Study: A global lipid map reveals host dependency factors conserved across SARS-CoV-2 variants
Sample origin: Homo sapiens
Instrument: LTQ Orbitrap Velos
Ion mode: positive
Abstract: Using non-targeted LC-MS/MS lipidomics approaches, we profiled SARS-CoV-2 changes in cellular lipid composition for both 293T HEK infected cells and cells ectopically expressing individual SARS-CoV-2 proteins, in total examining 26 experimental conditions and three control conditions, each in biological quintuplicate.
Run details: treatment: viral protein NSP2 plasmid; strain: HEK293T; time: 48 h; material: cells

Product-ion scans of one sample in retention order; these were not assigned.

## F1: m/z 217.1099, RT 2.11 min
m/z 82.0592, 0.06 | 117.0392, 0.11 | 125.1664, 0.04 | 129.0816, 0.17 | 155.0609, 1.00 | 158.0184, 0.42 | 159.0237, 0.17 | 173.1802, 0.53 | 175.0382, 0.04 | 199.0824, 0.82.

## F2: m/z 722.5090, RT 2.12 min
m/z 177.0948, 0.06 | 219.2458, 0.06 | 292.7789, 0.07 | 445.1660, 0.06 | 615.0051, 0.11 | 617.4195, 0.09 | 679.2145, 0.06 | 701.4902, 0.08 | 705.0059, 0.36 | 705.6984, 1.00.

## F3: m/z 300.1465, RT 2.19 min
m/z 200.0894, 0.04 | 240.0754, 0.10 | 241.0613, 0.10 | 246.1009, 0.19 | 254.0771, 0.09 | 268.1754, 0.45 | 269.3249, 0.27 | 282.2690, 1.00 | 283.2489, 0.39 | 291.2218, 0.22.

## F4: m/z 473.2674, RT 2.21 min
m/z 267.2031, 0.45 | 357.2208, 0.83 | 370.7926, 0.22 | 413.1563, 0.18 | 414.9688, 1.00 | 436.7683, 0.31 | 442.2159, 0.52 | 456.4833, 0.77 | 457.0922, 0.28 | 464.5118, 0.19.

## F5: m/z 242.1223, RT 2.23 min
m/z 103.0984, 0.08 | 164.0584, 0.04 | 172.1784, 0.19 | 182.1448, 0.11 | 192.2125, 0.10 | 197.0963, 0.08 | 198.1217, 0.05 | 207.2162, 0.10 | 224.1852, 1.00 | 225.1502, 0.42.

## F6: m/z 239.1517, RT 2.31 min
m/z 102.1285, 0.03 | 133.0868, 1.00 | 151.0979, 0.09 | 177.1131, 0.13 | 188.7873, 0.03 | 195.1240, 0.10 | 239.1493, 0.36.

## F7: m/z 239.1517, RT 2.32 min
m/z 89.1257, 0.41 | 133.0175, 1.00 | 151.1562, 0.15 | 177.1737, 0.30 | 195.1708, 0.04 | 221.1381, 0.12.

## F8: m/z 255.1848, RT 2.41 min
m/z 109.0302, 0.14 | 139.1823, 0.14 | 142.1865, 0.14 | 155.0660, 0.17 | 195.0629, 0.52 | 196.9625, 0.21 | 209.1838, 0.15 | 219.1698, 0.17 | 237.1892, 1.00 | 246.1522, 0.11.

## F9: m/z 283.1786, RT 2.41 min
m/z 89.0022, 0.64 | 133.0118, 1.00 | 171.1971, 0.03 | 177.0917, 0.92 | 195.1079, 0.18 | 221.1236, 0.09 | 239.1419, 0.18 | 247.1076, 0.03 | 265.1959, 0.25.

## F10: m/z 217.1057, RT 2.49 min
m/z 129.1716, 0.07 | 173.1865, 0.50 | 199.2102, 1.00 | 200.2316, 0.20.

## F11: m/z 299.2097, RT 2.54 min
m/z 155.1621, 0.14 | 184.2233, 0.04 | 186.0044, 0.04 | 198.1677, 1.00 | 225.1761, 0.04 | 267.2195, 0.03 | 268.2665, 0.09 | 280.3085, 0.04 | 281.2759, 0.10 | 282.2456, 0.08.

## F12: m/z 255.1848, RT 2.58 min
m/z 83.1065, 0.04 | 129.0831, 0.06 | 139.1699, 0.05 | 155.1669, 0.31 | 173.0122, 0.49 | 181.1775, 0.10 | 187.0894, 1.00 | 222.8156, 0.12 | 227.2524, 0.07.
